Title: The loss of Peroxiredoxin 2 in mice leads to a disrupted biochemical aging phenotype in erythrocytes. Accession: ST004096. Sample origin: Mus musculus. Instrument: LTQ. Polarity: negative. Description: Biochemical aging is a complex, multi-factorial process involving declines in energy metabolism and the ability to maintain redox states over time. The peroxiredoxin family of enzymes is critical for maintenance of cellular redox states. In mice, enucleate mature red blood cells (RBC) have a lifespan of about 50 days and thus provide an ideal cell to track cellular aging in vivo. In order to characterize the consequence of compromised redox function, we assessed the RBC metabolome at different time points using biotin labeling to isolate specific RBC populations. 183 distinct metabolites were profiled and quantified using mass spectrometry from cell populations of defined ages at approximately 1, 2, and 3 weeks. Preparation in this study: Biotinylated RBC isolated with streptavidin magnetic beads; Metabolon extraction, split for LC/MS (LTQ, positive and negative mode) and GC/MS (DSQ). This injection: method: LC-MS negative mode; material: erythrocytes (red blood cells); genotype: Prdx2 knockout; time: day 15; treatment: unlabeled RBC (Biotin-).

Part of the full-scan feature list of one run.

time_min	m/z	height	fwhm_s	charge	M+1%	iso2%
5.44	571.3	8.9e3	6	-	-	-
5.44	420.3	8.6e3	6	-	-	-
5.44	434.4	8.5e3	2	-	-	-
5.44	637.7	7.9e3	4	-	-	-
5.44	855.9	7.7e3	3	-	-	-
5.44	220.3	7.0e3	13	-	-	-
5.44	592.5	6.8e3	3	-	-	-
5.44	617.2	3.2e3	4	-	-	-
5.44	576.9	2.5e3	3	-	-	-
5.45	337.4	1.4e4	3	-	-	-
5.45	761.6	1.3e4	7	-	-	-
5.45	533.4	1.1e4	2	-	-	-
5.45	321.4	1.1e4	3	-	-	-
5.45	334.4	7.5e3	5	-	-	-
5.45	667.2	7.1e3	4	-	-	-
5.45	554.6	6.9e3	3	-	-	-
5.45	535.4	6.4e3	2	-	-	-
5.45	507.8	6.4e3	5	-	-	-
5.45	733.7	4.7e3	6	-	-	-
5.46	320.5	1.4e4	3	-	-	-
5.46	375.2	1.0e4	5	-	-	-
5.46	846.5	7.4e3	5	-	-	-
5.46	664.3	7.0e3	2	-	-	-
5.46	360.4	6.5e3	2	-	-	-
5.46	553.4	6.0e3	7	-	-	-
5.46	209.2	8.7e3	2	-	-	-
5.46	791.7	8.2e3	3	-	-	-
5.46	644.7	7.8e3	3	-	-	-
5.46	465.3	7.4e3	4	-	-	-
5.46	356.2	6.8e3	3	-	-	-
5.46	652.6	6.5e3	10	-	-	-
5.46	414.4	6.5e3	6	-	-	-
5.46	212.1	6.4e3	3	-	-	-
5.46	218.2	6.2e3	5	-	-	-
5.46	160.2	6.2e3	2	-	-	-
5.46	765.5	4.6e3	3	-	-	-
5.47	492.3	1.1e4	2	-	-	-
5.47	442.5	1.1e4	7	-	-	-
5.47	119.1	9.6e3	5	-	-	-
5.47	413.6	7.3e3	5	-	-	-
5.47	632.5	6.1e3	5	-	-	-
5.47	736.6	3.9e3	2	-	-	-
5.47	623.9	3.4e3	2	-	-	-
5.47	847.5	1.4e4	3	-	-	-
5.47	599.1	1.3e4	3	-	-	-
5.47	358.5	1.3e4	4	-	-	-
5.47	543.3	1.2e4	1	1	43	-
5.47	601.0	1.1e4	2	-	-	-
5.47	704.5	1.0e4	4	-	-	-
5.47	178.3	9.7e3	2	-	-	-
5.47	226.3	9.7e3	4	-	-	-
5.47	177.2	9.2e3	3	-	-	-
5.47	454.5	9.1e3	3	-	-	-
5.47	817.5	8.0e3	3	-	-	-
5.47	469.8	7.9e3	3	-	-	-
5.47	361.3	7.8e3	4	-	-	-
5.47	577.5	7.0e3	3	-	-	-
5.47	384.5	6.6e3	3	-	-	-
5.47	495.3	5.9e3	5	-	-	-
5.47	579.7	5.2e3	4	-	-	-
5.47	681.7	5.1e3	3	-	-	-
5.47	702.0	4.9e3	3	-	-	-
5.47	539.5	4.2e3	3	-	-	-
5.47	892.4	3.1e3	3	-	-	-
5.48	561.6	1.5e4	7	1	41	-
5.48	529.3	1.1e4	2	-	-	-
5.48	597.2	1.1e4	3	-	-	-
5.48	485.2	1.1e4	4	-	-	-
5.48	181.1	1.1e4	8	-	-	-
5.48	719.7	1.0e4	13	-	-	-
5.48	245.1	1.0e4	4	-	-	-
5.48	262.2	1.0e4	2	-	-	-
5.48	412.3	9.2e3	9	-	-	-
5.48	141.2	9.1e3	5	-	-	-
5.48	520.3	9.0e3	2	-	-	-
5.48	419.4	8.8e3	15	-	-	-
5.48	174.1	8.7e3	3	-	-	-
5.48	467.3	7.6e3	2	-	-	-
5.48	602.2	7.5e3	2	-	-	-
5.48	453.4	6.6e3	2	-	-	-
5.48	128.2	6.1e3	9	-	-	-
5.48	118.2	6.0e3	8	-	-	-
5.48	749.4	5.6e3	3	-	-	-
5.48	665.6	5.3e3	3	-	-	-
5.48	549.3	5.3e3	2	-	-	-
5.48	581.8	5.3e3	4	-	-	-
5.48	725.6	4.9e3	2	-	-	-
5.48	563.6	4.6e3	4	-	-	-
5.48	552.7	3.8e3	3	-	-	-
5.49	147.2	1.2e4	2	-	-	-
5.49	574.3	1.0e4	2	-	-	-
5.49	244.1	1.0e4	11	-	-	-
5.49	503.1	9.0e3	3	-	-	-
5.49	132.1	8.9e3	8	-	-	-
5.49	727.5	8.9e3	3	-	-	-
5.49	432.6	8.7e3	2	-	-	-
5.49	379.5	8.5e3	2	-	-	-
5.49	594.8	7.2e3	3	-	-	-
5.49	690.2	6.4e3	3	-	-	-
5.49	479.7	6.2e3	4	-	-	-
5.49	237.3	6.0e3	17	-	-	-
5.49	710.3	5.6e3	3	-	-	-
5.49	466.3	5.5e3	2	-	-	-
5.49	197.5	1.3e4	5	-	-	-
5.49	206.8	9.1e3	2	-	-	-
5.49	156.2	5.9e3	6	-	-	-
5.49	692.8	5.2e3	3	-	-	-
5.49	919.4	5.2e3	2	-	-	-
5.49	775.7	4.2e3	3	-	-	-
5.49	308.5	4.1e3	3	-	-	-
5.49	606.4	3.6e3	5	-	-	-
5.49	486.8	2.8e3	2	-	-	-
5.50	259.1	1.0e4	7	-	-	-
5.50	136.2	9.9e3	9	-	-	-
5.50	391.3	9.7e3	4	-	-	-
5.50	99.2	6.5e3	9	-	-	-
5.50	462.6	6.3e3	3	-	-	-
5.50	390.3	5.9e3	9	-	-	-
5.50	570.7	5.6e3	2	-	-	-
5.50	679.2	5.3e3	2	-	-	-
5.50	752.5	3.6e3	3	-	-	-
5.51	287.2	1.1e4	2	-	-	-
5.51	396.5	1.1e4	6	-	-	-
5.51	764.0	7.6e3	3	-	-	-
5.51	819.2	7.5e3	5	-	-	-
5.51	260.0	6.0e3	6	-	-	-
5.51	604.1	5.7e3	5	-	-	-
5.51	613.3	5.4e3	2	-	-	-
5.51	470.8	4.4e3	5	-	-	-
5.51	515.0	3.0e3	2	-	-	-
5.51	356.4	1.2e4	2	-	-	-
5.51	810.7	8.9e3	3	-	-	-
5.51	180.2	7.8e3	3	-	-	-
5.51	408.1	6.8e3	4	-	-	-
5.51	550.4	6.6e3	6	-	-	-
5.51	890.2	6.5e3	3	-	-	-
5.51	217.1	5.3e3	6	-	-	-
5.51	592.7	5.3e3	4	-	-	-
5.51	627.2	4.9e3	4	-	-	-
5.51	272.4	4.4e3	5	-	-	-
5.51	615.1	3.0e3	3	-	-	-
5.52	883.5	1.1e4	5	-	-	-
5.52	537.3	1.1e4	2	-	-	-
5.52	632.5	7.1e3	4	-	-	-
5.52	750.3	7.1e3	2	-	-	-
5.52	464.4	6.9e3	3	-	-	-
5.52	707.2	6.0e3	2	-	-	-
5.52	498.3	5.4e3	5	-	-	-
5.52	607.4	5.3e3	3	-	-	-
5.52	845.2	5.2e3	6	-	-	-
5.52	687.5	4.7e3	7	-	-	-
5.52	497.3	4.0e3	4	-	-	-
5.52	538.5	1.0e4	8	-	-	-
5.52	376.6	9.1e3	2	-	-	-
5.52	804.5	8.5e3	6	-	-	-
5.52	723.4	7.5e3	4	-	-	-
5.52	814.7	7.4e3	2	-	-	-
5.52	490.3	6.7e3	2	-	-	-
5.52	676.7	5.9e3	6	-	-	-
5.52	130.3	5.2e3	5	-	-	-
5.52	491.5	4.4e3	1	-	-	-
5.52	428.9	4.2e3	3	-	-	-
5.52	581.3	3.0e3	4	-	-	-
5.53	460.6	1.3e4	5	-	-	-
5.53	111.5	1.2e4	3	-	-	-
5.53	370.4	7.1e3	3	-	-	-
5.53	762.6	6.9e3	6	1	64	-
5.53	680.5	6.8e3	3	-	-	-
5.53	556.0	5.8e3	3	-	-	-
5.53	633.7	5.6e3	3	-	-	-
5.53	480.7	5.0e3	3	-	-	-
5.53	676.1	2.8e3	4	-	-	-
5.53	531.6	2.2e3	3	-	-	-
5.54	348.4	1.5e4	3	-	-	-
5.54	793.5	1.0e4	5	-	-	-
5.54	518.5	9.0e3	11	-	-	-
5.54	310.6	7.7e3	3	-	-	-
5.54	870.2	7.2e3	4	-	-	-
5.54	342.5	7.0e3	4	-	-	-
5.54	765.7	5.1e3	4	-	-	-
5.54	265.2	4.8e3	4	-	-	-
5.54	520.7	4.7e3	2	-	-	-
5.54	732.7	4.6e3	6	-	-	-
5.54	432.4	4.5e3	7	-	-	-
5.54	393.5	4.3e3	5	-	-	-
5.54	388.6	4.0e3	3	-	-	-
5.54	362.3	3.9e3	1	-	-	-
5.54	748.6	3.6e3	2	-	-	-
5.54	515.5	3.0e3	3	-	-	-
5.54	595.4	9.9e3	3	-	-	-
5.54	153.2	9.5e3	13	-	-	-
5.54	868.1	7.9e3	2	-	-	-
5.54	744.4	5.1e3	6	-	-	-
5.54	638.9	5.0e3	3	-	-	-
5.54	443.0	4.6e3	3	-	-	-
5.54	335.7	4.6e3	5	-	-	-
5.54	640.1	4.0e3	3	-	-	-
5.54	803.6	3.3e3	2	-	-	-
5.55	459.4	1.3e4	7	-	-	-
5.55	773.6	1.3e4	2	-	-	-
